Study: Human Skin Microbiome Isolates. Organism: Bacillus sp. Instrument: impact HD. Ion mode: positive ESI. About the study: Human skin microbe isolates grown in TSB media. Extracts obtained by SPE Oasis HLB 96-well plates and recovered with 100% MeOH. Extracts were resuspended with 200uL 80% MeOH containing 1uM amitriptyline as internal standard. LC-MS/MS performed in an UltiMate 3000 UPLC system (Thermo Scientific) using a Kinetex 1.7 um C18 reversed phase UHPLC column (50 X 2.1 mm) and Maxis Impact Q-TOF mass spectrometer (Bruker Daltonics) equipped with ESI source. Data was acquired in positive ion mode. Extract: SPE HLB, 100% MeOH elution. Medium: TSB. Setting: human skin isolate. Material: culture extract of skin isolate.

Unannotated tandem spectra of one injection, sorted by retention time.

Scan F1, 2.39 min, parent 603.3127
{70.032 | 72; 127.061 | 36; 136.051 | 96; 147.053 | 180; 155.059 | 37; 169.112 | 145; 171.055 | 35; 197.109 | 196; 198.111 | 31; 227.086 | 59; 233.112 | 75; 244.114 | 999; 245.117 | 147; 261.109 | 61; 360.182 | 42; 407.185 | 99; 504.242 | 50; 603.312 | 188}

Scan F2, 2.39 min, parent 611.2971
{70.032 | 306; 86.029 | 175; 115.059 | 277; 127.061 | 999; 129.077 | 283; 143.058 | 163; 155.059 | 872; 171.055 | 392; 187.088 | 142; 189.067 | 330; 212.085 | 142; 226.101 | 148; 229.102 | 413; 244.114 | 170; 268.115 | 228; 286.128 | 220; 325.140 | 148; 611.298 | 406}

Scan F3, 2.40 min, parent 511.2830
{70.032 | 298; 86.029 | 135; 86.066 | 126; 115.059 | 126; 127.061 | 675; 129.077 | 208; 143.058 | 144; 155.059 | 999; 156.060 | 108; 171.055 | 263; 183.129 | 275; 187.088 | 431; 226.102 | 99; 244.113 | 298; 244.150 | 112; 325.177 | 110; 414.228 | 197; 511.285 | 114}

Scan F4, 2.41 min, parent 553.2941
{70.032 | 335; 86.029 | 216; 115.059 | 209; 127.061 | 815; 129.077 | 321; 143.057 | 210; 155.059 | 999; 171.055 | 516; 183.129 | 281; 189.067 | 534; 198.068 | 197; 212.122 | 240; 229.138 | 180; 244.150 | 365; 268.116 | 186; 286.127 | 505; 343.152 | 248; 553.296 | 340}

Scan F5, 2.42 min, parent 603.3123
{70.032 | 90; 127.061 | 64; 129.076 | 49; 136.051 | 102; 147.053 | 184; 155.059 | 71; 169.112 | 146; 171.055 | 65; 197.110 | 195; 227.087 | 69; 233.112 | 80; 244.114 | 999; 245.117 | 148; 261.109 | 62; 360.183 | 44; 407.185 | 96; 504.241 | 44; 603.313 | 181}

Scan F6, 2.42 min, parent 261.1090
{70.031 | 51; 84.050 | 38; 86.028 | 61; 86.066 | 22; 91.025 | 23; 103.025 | 129; 110.043 | 29; 116.043 | 97; 120.054 | 999; 121.056 | 51; 146.035 | 20; 160.089 | 78; 170.047 | 133; 170.075 | 68; 187.103 | 83; 215.099 | 29}

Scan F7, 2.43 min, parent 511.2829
{70.031 | 292; 86.029 | 178; 86.065 | 145; 115.059 | 138; 120.054 | 120; 127.061 | 762; 128.045 | 109; 129.077 | 264; 143.057 | 174; 143.094 | 118; 155.059 | 999; 169.112 | 117; 171.055 | 335; 183.129 | 168; 187.088 | 305; 226.139 | 125; 244.114 | 225; 272.146 | 111}

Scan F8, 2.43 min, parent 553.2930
{70.032 | 448; 86.029 | 290; 115.059 | 263; 120.054 | 149; 127.061 | 727; 129.077 | 387; 143.058 | 260; 143.093 | 174; 155.059 | 999; 171.055 | 547; 183.129 | 216; 189.067 | 596; 212.122 | 227; 244.151 | 214; 268.116 | 199; 286.127 | 458; 343.152 | 245; 553.297 | 253}

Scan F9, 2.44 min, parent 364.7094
{70.031 | 85; 84.049 | 191; 86.029 | 221; 86.065 | 341; 120.054 | 69; 129.077 | 999; 130.080 | 69; 132.077 | 65; 143.057 | 235; 143.094 | 679; 171.055 | 460; 171.091 | 70; 200.121 | 149; 214.101 | 83; 242.098 | 187; 280.154 | 80; 314.170 | 76; 317.207 | 182}

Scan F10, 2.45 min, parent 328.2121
{70.032 | 592; 72.048 | 121; 84.049 | 129; 86.065 | 151; 98.030 | 44; 110.043 | 110; 120.053 | 163; 127.062 | 40; 129.077 | 203; 136.051 | 112; 143.094 | 49; 169.112 | 536; 171.055 | 40; 183.128 | 84; 197.110 | 64; 229.138 | 999; 230.141 | 100; 231.153 | 71}

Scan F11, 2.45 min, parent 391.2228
{70.032 | 374; 86.066 | 227; 115.059 | 291; 116.043 | 127; 120.054 | 165; 127.061 | 843; 129.077 | 216; 141.078 | 185; 155.058 | 999; 169.076 | 116; 169.112 | 300; 171.055 | 115; 183.129 | 234; 226.138 | 114; 254.135 | 115; 261.141 | 173; 279.121 | 436; 382.199 | 123}

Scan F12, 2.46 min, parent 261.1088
{68.015 | 37; 70.031 | 34; 84.049 | 61; 86.028 | 96; 86.065 | 36; 91.023 | 41; 103.025 | 96; 110.043 | 49; 116.043 | 74; 120.054 | 999; 121.058 | 41; 129.077 | 43; 136.051 | 33; 160.089 | 110; 170.047 | 231; 170.075 | 78; 187.103 | 98; 215.100 | 73}

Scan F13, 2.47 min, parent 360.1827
{70.031 | 437; 84.049 | 48; 86.029 | 34; 86.065 | 71; 98.031 | 79; 116.043 | 54; 120.054 | 134; 126.029 | 59; 129.077 | 111; 143.058 | 35; 143.094 | 37; 166.065 | 48; 171.056 | 52; 195.093 | 33; 217.116 | 134; 263.125 | 999; 264.128 | 142; 360.183 | 106}

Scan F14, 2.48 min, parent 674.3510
{70.032 | 48; 127.061 | 35; 147.053 | 107; 155.059 | 38; 171.055 | 41; 183.129 | 36; 227.086 | 37; 233.112 | 131; 244.114 | 999; 245.117 | 135; 261.109 | 79; 268.152 | 55; 407.185 | 53; 463.217 | 30; 504.242 | 201; 505.244 | 64; 560.273 | 66; 674.356 | 32}

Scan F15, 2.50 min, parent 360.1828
{70.032 | 460; 71.035 | 25; 98.030 | 88; 116.043 | 133; 120.054 | 223; 121.057 | 21; 126.029 | 52; 129.076 | 33; 166.065 | 48; 167.096 | 27; 195.093 | 26; 217.116 | 265; 218.120 | 36; 245.112 | 28; 263.125 | 999; 264.128 | 148; 360.183 | 108}

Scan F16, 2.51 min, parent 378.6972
{70.032 | 393; 84.049 | 319; 86.065 | 198; 110.043 | 841; 120.054 | 323; 127.061 | 720; 129.077 | 849; 155.059 | 954; 166.039 | 402; 209.074 | 200; 223.138 | 212; 224.158 | 150; 226.102 | 231; 234.108 | 250; 251.135 | 387; 263.125 | 999; 264.127 | 175; 339.191 | 149}

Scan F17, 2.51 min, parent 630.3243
{147.053 | 184; 169.112 | 204; 183.129 | 226; 197.109 | 386; 211.126 | 267; 217.101 | 600; 244.114 | 999; 245.116 | 170; 294.169 | 163; 310.201 | 150; 312.181 | 451; 318.155 | 320; 393.242 | 116; 411.253 | 517; 412.256 | 154; 627.370 | 359; 628.374 | 167; 630.324 | 242}

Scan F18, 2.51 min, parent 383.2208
{70.032 | 193; 84.049 | 27; 86.065 | 96; 110.044 | 29; 116.044 | 67; 120.054 | 55; 127.061 | 998; 128.046 | 33; 128.063 | 75; 129.076 | 36; 155.059 | 999; 156.062 | 80; 169.112 | 40; 183.128 | 54; 215.122 | 340; 240.155 | 55; 268.151 | 30; 272.146 | 91}

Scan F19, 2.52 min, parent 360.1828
{70.031 | 552; 71.035 | 32; 98.031 | 82; 116.043 | 250; 120.054 | 408; 121.058 | 31; 126.029 | 54; 129.077 | 30; 166.064 | 52; 167.097 | 27; 195.093 | 28; 217.116 | 460; 218.119 | 68; 245.113 | 35; 263.125 | 999; 264.128 | 146; 360.183 | 98}

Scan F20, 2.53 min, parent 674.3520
{70.032 | 97; 127.061 | 155; 129.077 | 67; 147.053 | 123; 155.059 | 159; 171.055 | 113; 177.081 | 61; 183.129 | 68; 187.088 | 87; 189.067 | 101; 233.112 | 146; 244.114 | 999; 245.116 | 126; 261.109 | 74; 414.228 | 59; 504.242 | 142; 560.272 | 80; 674.352 | 68}

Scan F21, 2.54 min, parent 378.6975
{70.032 | 285; 84.049 | 323; 86.065 | 136; 110.043 | 777; 120.054 | 259; 127.061 | 173; 129.077 | 859; 155.059 | 265; 166.039 | 391; 209.073 | 139; 223.138 | 196; 226.102 | 186; 234.108 | 262; 235.104 | 157; 244.114 | 165; 251.135 | 425; 263.125 | 999; 264.128 | 196}

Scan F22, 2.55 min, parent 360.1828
{70.032 | 817; 71.035 | 45; 86.066 | 35; 98.031 | 103; 116.044 | 442; 117.047 | 33; 120.054 | 717; 121.057 | 55; 126.029 | 45; 129.077 | 52; 166.064 | 50; 169.055 | 60; 217.116 | 864; 218.120 | 118; 245.112 | 70; 263.125 | 999; 264.128 | 123; 360.183 | 96}

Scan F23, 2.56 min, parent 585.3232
{70.032 | 182; 101.042 | 130; 115.059 | 167; 148.037 | 150; 155.059 | 171; 169.112 | 213; 171.055 | 257; 197.110 | 306; 198.106 | 224; 226.102 | 999; 227.104 | 132; 325.177 | 243; 339.193 | 251; 371.185 | 146; 469.226 | 119; 486.252 | 460; 487.256 | 148; 585.323 | 340}

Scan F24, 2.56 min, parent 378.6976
{70.032 | 239; 84.049 | 321; 86.065 | 114; 110.043 | 870; 120.054 | 236; 129.077 | 999; 166.039 | 436; 198.105 | 109; 223.138 | 177; 226.102 | 173; 234.108 | 225; 235.104 | 158; 244.114 | 159; 251.136 | 439; 263.125 | 987; 264.128 | 177; 336.158 | 125; 339.193 | 133}

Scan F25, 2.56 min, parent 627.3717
{70.032 | 293; 86.029 | 255; 127.061 | 316; 129.077 | 323; 155.059 | 428; 169.112 | 397; 171.055 | 615; 183.129 | 399; 189.067 | 329; 197.110 | 664; 211.126 | 483; 217.101 | 999; 244.114 | 380; 294.169 | 286; 312.180 | 698; 318.155 | 482; 411.253 | 747; 627.371 | 484}

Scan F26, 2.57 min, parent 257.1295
{70.032 | 128; 86.065 | 241; 93.015 | 56; 103.026 | 39; 110.043 | 999; 111.046 | 59; 120.054 | 356; 138.041 | 49; 166.039 | 171; 170.047 | 34; 178.114 | 74; 188.123 | 42; 190.113 | 33; 217.090 | 39; 223.138 | 35; 234.109 | 57; 235.103 | 193; 251.135 | 58}

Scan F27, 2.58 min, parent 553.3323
{70.032 | 65; 130.024 | 45; 147.053 | 233; 155.059 | 24; 169.112 | 41; 183.129 | 166; 197.110 | 31; 211.126 | 252; 212.129 | 41; 215.122 | 45; 227.086 | 66; 244.114 | 999; 245.117 | 149; 292.189 | 24; 310.201 | 38; 343.188 | 32; 385.200 | 29; 553.332 | 92}

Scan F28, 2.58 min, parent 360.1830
{70.032 | 664; 84.050 | 49; 86.065 | 53; 110.044 | 54; 116.043 | 590; 120.054 | 845; 121.057 | 75; 127.061 | 41; 129.077 | 64; 153.080 | 38; 155.058 | 37; 169.054 | 73; 217.116 | 999; 218.119 | 124; 230.123 | 47; 245.113 | 87; 263.125 | 399; 264.127 | 53}

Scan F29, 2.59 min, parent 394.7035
{70.032 | 141; 84.013 | 374; 86.065 | 653; 102.026 | 500; 112.059 | 219; 132.077 | 760; 157.086 | 215; 197.109 | 473; 199.089 | 190; 227.086 | 210; 241.114 | 954; 242.116 | 152; 243.119 | 527; 258.141 | 364; 269.111 | 500; 286.138 | 999; 371.232 | 927; 372.234 | 224}

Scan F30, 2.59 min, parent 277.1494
{70.032 | 629; 84.013 | 240; 86.065 | 410; 98.030 | 128; 107.021 | 242; 126.029 | 94; 130.025 | 509; 136.051 | 540; 147.053 | 338; 169.112 | 531; 171.092 | 132; 183.129 | 898; 197.109 | 158; 204.120 | 112; 211.126 | 999; 227.086 | 282; 244.114 | 324; 264.193 | 108}

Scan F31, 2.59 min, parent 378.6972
{70.031 | 217; 84.049 | 265; 86.065 | 309; 110.043 | 527; 120.055 | 401; 127.061 | 138; 129.076 | 999; 136.051 | 206; 155.059 | 144; 166.040 | 188; 166.065 | 223; 171.056 | 168; 226.103 | 190; 243.072 | 351; 251.136 | 170; 263.124 | 448; 322.166 | 188; 377.139 | 145}

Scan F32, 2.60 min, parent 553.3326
{70.032 | 80; 86.065 | 31; 127.061 | 29; 130.025 | 48; 147.053 | 256; 155.059 | 42; 169.112 | 54; 171.056 | 33; 183.129 | 197; 197.110 | 37; 211.127 | 285; 212.129 | 40; 215.122 | 59; 227.086 | 70; 244.114 | 999; 245.117 | 143; 310.202 | 37; 553.333 | 77}

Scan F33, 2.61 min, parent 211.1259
{70.032 | 292; 86.065 | 221; 98.030 | 198; 110.032 | 31; 112.000 | 34; 114.065 | 125; 126.053 | 47; 127.061 | 40; 137.046 | 42; 138.103 | 460; 153.043 | 155; 154.051 | 999; 155.056 | 90; 155.131 | 163; 166.100 | 27; 183.129 | 302; 194.099 | 41; 211.127 | 344}

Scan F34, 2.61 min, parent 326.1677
{70.031 | 90; 84.049 | 79; 103.026 | 98; 110.043 | 20; 116.043 | 178; 120.054 | 999; 121.057 | 94; 129.077 | 483; 130.080 | 35; 136.051 | 162; 183.129 | 49; 226.138 | 229; 227.142 | 28; 247.130 | 33; 274.142 | 41; 279.121 | 107; 292.154 | 42; 320.150 | 69}

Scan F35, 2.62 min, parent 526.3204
{70.032 | 403; 86.029 | 173; 86.065 | 217; 127.061 | 747; 129.077 | 251; 143.058 | 196; 155.059 | 999; 169.112 | 411; 171.055 | 423; 183.129 | 816; 197.109 | 392; 199.089 | 198; 211.126 | 499; 217.101 | 372; 312.180 | 310; 316.176 | 297; 411.253 | 181; 413.233 | 555}

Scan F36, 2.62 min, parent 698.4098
{171.091 | 104; 183.129 | 408; 199.089 | 106; 211.127 | 509; 215.122 | 83; 217.101 | 654; 226.102 | 97; 268.152 | 228; 294.169 | 212; 312.181 | 999; 313.184 | 190; 318.155 | 419; 383.221 | 168; 482.293 | 226; 483.296 | 76; 486.252 | 91; 528.300 | 505; 529.304 | 165}

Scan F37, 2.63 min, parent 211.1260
{70.032 | 296; 86.066 | 223; 98.030 | 208; 111.999 | 34; 113.043 | 27; 114.064 | 116; 126.053 | 38; 127.060 | 54; 137.046 | 62; 138.104 | 441; 153.043 | 145; 154.051 | 999; 155.056 | 69; 155.132 | 139; 166.101 | 38; 183.129 | 285; 194.099 | 38; 211.126 | 335}

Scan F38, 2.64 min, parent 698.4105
{70.032 | 98; 155.059 | 117; 171.092 | 101; 183.129 | 427; 199.089 | 105; 211.126 | 525; 217.101 | 654; 226.102 | 125; 268.152 | 232; 294.170 | 211; 312.181 | 999; 313.184 | 192; 318.155 | 405; 383.221 | 159; 482.293 | 226; 486.251 | 99; 528.300 | 483; 529.303 | 155}

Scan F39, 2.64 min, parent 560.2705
{70.032 | 86; 120.054 | 150; 129.077 | 27; 141.078 | 246; 142.082 | 23; 155.059 | 32; 169.076 | 381; 170.079 | 46; 171.055 | 33; 183.129 | 22; 217.117 | 78; 245.098 | 999; 246.102 | 132; 298.143 | 41; 316.155 | 77; 392.175 | 90; 393.177 | 23; 560.270 | 87}

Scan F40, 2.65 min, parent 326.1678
{70.032 | 88; 84.050 | 71; 103.026 | 115; 116.044 | 146; 120.054 | 999; 121.057 | 71; 129.077 | 471; 130.079 | 30; 136.051 | 140; 139.062 | 20; 183.130 | 85; 226.138 | 214; 227.143 | 22; 247.128 | 30; 274.143 | 44; 279.120 | 97; 292.152 | 30; 320.150 | 74}

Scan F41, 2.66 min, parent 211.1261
{70.032 | 609; 72.011 | 103; 86.065 | 159; 98.031 | 254; 114.064 | 392; 126.053 | 42; 127.060 | 84; 137.045 | 44; 138.103 | 730; 153.043 | 163; 154.051 | 999; 155.055 | 51; 155.131 | 151; 166.100 | 146; 167.039 | 40; 183.129 | 342; 194.098 | 102; 211.126 | 744}

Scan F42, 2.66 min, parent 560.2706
{70.032 | 104; 120.054 | 150; 127.061 | 26; 129.077 | 34; 141.078 | 271; 155.058 | 34; 169.076 | 385; 170.079 | 48; 171.055 | 41; 183.129 | 32; 217.116 | 81; 244.114 | 27; 245.098 | 999; 246.101 | 143; 298.143 | 42; 316.154 | 74; 392.174 | 82; 560.270 | 73}

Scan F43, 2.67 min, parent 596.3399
{70.032 | 138; 127.061 | 475; 129.077 | 96; 155.059 | 999; 156.061 | 109; 169.112 | 223; 171.055 | 163; 183.129 | 154; 189.067 | 105; 197.110 | 184; 226.139 | 160; 254.135 | 269; 268.151 | 101; 272.147 | 401; 325.177 | 122; 329.172 | 327; 521.305 | 102; 596.340 | 294}

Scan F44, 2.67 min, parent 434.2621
{70.031 | 218; 84.049 | 133; 86.065 | 138; 120.054 | 288; 129.077 | 525; 130.024 | 129; 141.078 | 131; 147.053 | 455; 169.076 | 137; 169.113 | 125; 216.117 | 150; 227.086 | 133; 244.114 | 999; 245.117 | 159; 247.096 | 306; 297.180 | 116; 302.138 | 222; 428.281 | 125}

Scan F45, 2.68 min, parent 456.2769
{70.032 | 633; 86.065 | 340; 115.059 | 410; 120.054 | 396; 129.077 | 407; 155.059 | 255; 169.112 | 398; 171.055 | 295; 197.110 | 572; 198.106 | 475; 226.102 | 999; 229.137 | 245; 242.135 | 716; 243.119 | 617; 247.097 | 268; 260.147 | 303; 340.178 | 288; 357.204 | 888}

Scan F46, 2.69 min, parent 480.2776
{70.032 | 169; 86.029 | 76; 86.065 | 92; 120.054 | 102; 127.061 | 216; 129.077 | 99; 155.059 | 999; 156.062 | 84; 183.129 | 630; 184.133 | 83; 189.068 | 107; 211.126 | 101; 240.155 | 180; 252.119 | 248; 268.152 | 66; 337.213 | 399; 338.216 | 103; 365.209 | 153}

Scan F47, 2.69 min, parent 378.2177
{70.032 | 250; 84.050 | 89; 120.054 | 999; 127.061 | 212; 129.077 | 249; 130.060 | 112; 147.089 | 253; 155.059 | 711; 183.129 | 394; 217.116 | 103; 226.138 | 170; 240.155 | 136; 244.150 | 986; 245.153 | 165; 252.120 | 171; 304.680 | 148; 337.213 | 360; 365.209 | 184}

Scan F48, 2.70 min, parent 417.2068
{70.032 | 131; 86.029 | 23; 116.044 | 117; 120.054 | 203; 121.057 | 23; 127.061 | 999; 128.064 | 88; 155.059 | 974; 156.062 | 93; 171.055 | 29; 211.126 | 189; 217.116 | 58; 263.125 | 48; 274.141 | 53; 302.140 | 68}

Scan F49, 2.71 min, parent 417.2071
{70.032 | 158; 86.029 | 32; 116.044 | 128; 120.054 | 209; 121.058 | 24; 127.061 | 999; 128.064 | 93; 143.058 | 30; 155.059 | 910; 156.062 | 93; 171.056 | 44; 211.126 | 338; 217.116 | 61; 263.125 | 42; 274.142 | 44; 302.154 | 71}

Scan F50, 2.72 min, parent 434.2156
{70.032 | 240; 84.050 | 129; 110.044 | 592; 120.054 | 181; 129.077 | 553; 166.039 | 113; 169.076 | 73; 176.098 | 151; 207.132 | 77; 217.116 | 86; 226.102 | 135; 251.136 | 133; 263.125 | 999; 264.129 | 190; 289.146 | 88; 337.142 | 92; 355.152 | 89; 434.215 | 137}

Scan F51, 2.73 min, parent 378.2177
{70.032 | 222; 84.049 | 115; 86.065 | 96; 120.054 | 999; 121.058 | 106; 127.061 | 200; 129.077 | 233; 147.089 | 211; 155.059 | 584; 183.129 | 324; 226.138 | 146; 240.156 | 143; 244.150 | 879; 245.153 | 125; 252.119 | 168; 304.680 | 171; 337.214 | 336; 365.209 | 153}

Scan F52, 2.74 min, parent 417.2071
{70.032 | 156; 86.029 | 31; 86.065 | 23; 116.043 | 126; 120.054 | 210; 121.058 | 23; 127.061 | 999; 128.064 | 90; 143.058 | 26; 155.059 | 871; 156.062 | 88; 171.055 | 37; 183.129 | 24; 211.126 | 356; 217.116 | 58; 263.125 | 41; 274.141 | 38; 302.145 | 50}

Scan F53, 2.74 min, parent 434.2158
{70.032 | 214; 84.050 | 112; 110.043 | 480; 120.054 | 155; 129.077 | 504; 166.039 | 106; 176.098 | 123; 207.132 | 90; 223.138 | 79; 226.102 | 118; 235.104 | 79; 244.113 | 104; 251.136 | 150; 263.125 | 999; 264.129 | 190; 337.141 | 83; 355.152 | 139; 434.216 | 127}

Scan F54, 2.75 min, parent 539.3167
{70.032 | 253; 86.065 | 145; 110.044 | 152; 120.054 | 143; 127.061 | 596; 129.077 | 264; 155.059 | 999; 171.055 | 411; 183.129 | 260; 215.122 | 511; 263.125 | 429; 272.147 | 292; 284.148 | 148; 373.200 | 212; 427.248 | 147; 434.216 | 220; 434.717 | 139; 539.317 | 171}

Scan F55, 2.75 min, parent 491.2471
{70.032 | 587; 86.065 | 215; 116.043 | 493; 120.054 | 262; 129.077 | 241; 136.051 | 751; 169.112 | 214; 183.129 | 887; 201.105 | 200; 211.126 | 744; 217.116 | 190; 233.112 | 999; 244.114 | 217; 261.109 | 491; 263.125 | 862; 264.128 | 165; 279.121 | 368; 376.179 | 186}

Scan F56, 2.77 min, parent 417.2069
{70.032 | 158; 86.065 | 24; 116.044 | 132; 120.054 | 205; 121.057 | 24; 127.061 | 999; 128.064 | 94; 129.076 | 25; 136.037 | 47; 148.038 | 23; 155.059 | 841; 156.062 | 81; 183.129 | 28; 211.127 | 340; 217.116 | 47; 263.125 | 41; 274.142 | 36; 302.139 | 46}

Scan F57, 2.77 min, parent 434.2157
{70.032 | 288; 84.050 | 187; 86.065 | 171; 110.044 | 570; 120.054 | 284; 129.077 | 640; 141.079 | 115; 166.039 | 150; 169.076 | 143; 207.131 | 117; 217.116 | 110; 226.102 | 149; 244.114 | 128; 251.135 | 182; 263.125 | 999; 264.128 | 187; 355.152 | 153; 434.217 | 120}

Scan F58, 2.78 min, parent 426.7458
{70.032 | 182; 86.065 | 70; 116.044 | 195; 120.055 | 59; 155.059 | 144; 169.112 | 582; 183.129 | 698; 184.132 | 68; 197.110 | 449; 211.126 | 999; 212.129 | 105; 215.121 | 185; 217.116 | 188; 244.151 | 120; 252.120 | 66; 310.201 | 235; 312.181 | 110; 337.214 | 135}

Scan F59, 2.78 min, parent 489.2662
{70.032 | 721; 86.065 | 364; 116.044 | 699; 120.054 | 749; 129.077 | 435; 136.051 | 868; 147.053 | 438; 171.055 | 564; 183.130 | 727; 211.127 | 563; 217.116 | 590; 227.086 | 297; 229.138 | 663; 233.112 | 767; 244.114 | 999; 245.113 | 589; 261.109 | 309; 341.174 | 497}

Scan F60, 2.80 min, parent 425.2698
{70.031 | 360; 86.065 | 182; 116.044 | 266; 120.054 | 119; 155.059 | 213; 169.112 | 999; 170.116 | 101; 183.129 | 841; 184.132 | 111; 197.110 | 464; 211.126 | 913; 212.130 | 137; 215.122 | 190; 217.116 | 122; 244.151 | 100; 310.200 | 125; 312.180 | 85; 337.213 | 98}

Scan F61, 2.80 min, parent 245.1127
{70.032 | 132; 98.030 | 54; 103.025 | 64; 111.999 | 30; 120.054 | 476; 121.058 | 33; 125.045 | 26; 126.052 | 32; 131.023 | 32; 137.046 | 30; 148.052 | 34; 153.043 | 120; 154.051 | 999; 155.055 | 49; 172.091 | 193; 217.116 | 79; 245.113 | 74}

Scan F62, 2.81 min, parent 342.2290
{70.032 | 423; 71.035 | 27; 72.047 | 65; 84.049 | 41; 86.065 | 343; 98.031 | 30; 110.043 | 42; 120.054 | 50; 129.076 | 38; 132.077 | 40; 183.129 | 305; 185.145 | 136; 211.126 | 60; 213.141 | 25; 229.138 | 999; 230.141 | 108; 231.149 | 29; 245.171 | 33}

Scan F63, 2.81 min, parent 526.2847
{70.032 | 842; 86.029 | 343; 86.065 | 590; 115.059 | 365; 120.054 | 657; 127.061 | 459; 129.077 | 525; 132.040 | 333; 143.058 | 404; 143.093 | 472; 155.058 | 696; 169.112 | 713; 171.055 | 999; 183.129 | 864; 197.110 | 337; 203.085 | 511; 211.126 | 704; 226.101 | 376}

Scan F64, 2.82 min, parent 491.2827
{70.032 | 177; 116.044 | 80; 120.054 | 86; 129.077 | 34; 136.051 | 495; 137.055 | 54; 169.112 | 26; 183.129 | 42; 217.116 | 37; 226.139 | 45; 227.086 | 44; 229.138 | 999; 230.141 | 167; 235.128 | 149; 236.131 | 28; 245.113 | 170; 246.116 | 27}

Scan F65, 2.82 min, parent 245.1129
{70.032 | 139; 91.024 | 28; 98.030 | 57; 103.025 | 61; 111.999 | 26; 120.054 | 542; 121.058 | 36; 125.045 | 32; 126.053 | 29; 131.024 | 26; 137.046 | 38; 148.052 | 41; 153.043 | 129; 154.051 | 999; 155.054 | 48; 172.091 | 186; 217.116 | 77; 245.113 | 78}

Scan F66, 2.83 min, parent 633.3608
{70.032 | 140; 86.065 | 209; 182.061 | 131; 183.129 | 968; 184.133 | 126; 211.127 | 999; 212.129 | 141; 242.134 | 221; 247.093 | 176; 292.117 | 732; 293.102 | 661; 310.129 | 537; 324.217 | 160; 339.193 | 581; 452.282 | 218; 520.274 | 451; 521.277 | 157; 633.361 | 686}

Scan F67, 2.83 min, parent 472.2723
{70.032 | 24; 86.029 | 369; 86.065 | 85; 132.077 | 62; 143.057 | 402; 143.094 | 241; 144.061 | 35; 144.097 | 25; 171.055 | 593; 171.091 | 37; 172.058 | 58; 183.129 | 64; 189.067 | 47; 189.104 | 210; 242.134 | 38; 284.148 | 32; 302.159 | 999; 303.162 | 183}

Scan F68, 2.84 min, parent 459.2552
{70.032 | 216; 72.047 | 33; 98.030 | 77; 120.054 | 43; 126.029 | 104; 127.061 | 24; 155.058 | 27; 166.066 | 27; 167.096 | 32; 169.112 | 327; 170.116 | 40; 195.094 | 50; 197.109 | 182; 198.113 | 25; 263.125 | 999; 264.129 | 202; 360.183 | 645; 361.186 | 165}

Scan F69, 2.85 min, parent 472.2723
{70.032 | 41; 86.029 | 442; 86.065 | 114; 132.077 | 66; 143.058 | 438; 143.094 | 262; 144.060 | 36; 147.053 | 42; 171.055 | 655; 172.059 | 60; 183.130 | 94; 189.067 | 58; 189.104 | 210; 211.126 | 46; 242.134 | 39; 244.114 | 47; 302.159 | 999; 303.162 | 180}

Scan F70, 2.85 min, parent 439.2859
{70.032 | 174; 86.065 | 92; 98.031 | 80; 126.029 | 87; 129.077 | 21; 183.129 | 230; 184.132 | 27; 195.094 | 41; 211.126 | 140; 229.138 | 999; 230.142 | 165; 326.197 | 676; 327.200 | 148; 328.202 | 20}

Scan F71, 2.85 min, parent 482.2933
{70.032 | 248; 86.066 | 83; 120.054 | 84; 127.061 | 509; 155.059 | 784; 156.062 | 98; 169.113 | 74; 183.129 | 999; 184.133 | 144; 211.127 | 180; 215.122 | 965; 216.125 | 147; 226.139 | 81; 268.152 | 165; 272.147 | 743; 273.151 | 148; 395.222 | 108; 482.293 | 368}

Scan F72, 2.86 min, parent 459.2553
{70.032 | 233; 72.048 | 32; 98.031 | 68; 120.054 | 43; 126.029 | 98; 127.061 | 45; 155.059 | 65; 166.065 | 26; 167.096 | 25; 169.112 | 338; 170.116 | 42; 195.094 | 48; 197.109 | 169; 198.112 | 26; 263.125 | 999; 264.128 | 181; 360.183 | 623; 361.186 | 166}

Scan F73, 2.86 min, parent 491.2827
{70.032 | 475; 84.049 | 231; 116.043 | 353; 120.054 | 354; 129.077 | 685; 130.025 | 236; 136.051 | 328; 147.053 | 599; 169.112 | 280; 183.129 | 196; 226.138 | 184; 227.086 | 287; 229.138 | 391; 244.114 | 999; 245.115 | 176; 398.233 | 192; 408.217 | 235; 426.229 | 325}

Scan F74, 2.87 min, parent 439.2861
{70.032 | 198; 86.065 | 97; 98.031 | 83; 126.029 | 86; 129.077 | 26; 167.096 | 22; 169.112 | 31; 183.129 | 202; 184.132 | 30; 195.094 | 44; 211.126 | 125; 229.138 | 999; 230.142 | 157; 263.125 | 21; 326.197 | 607; 327.200 | 138}
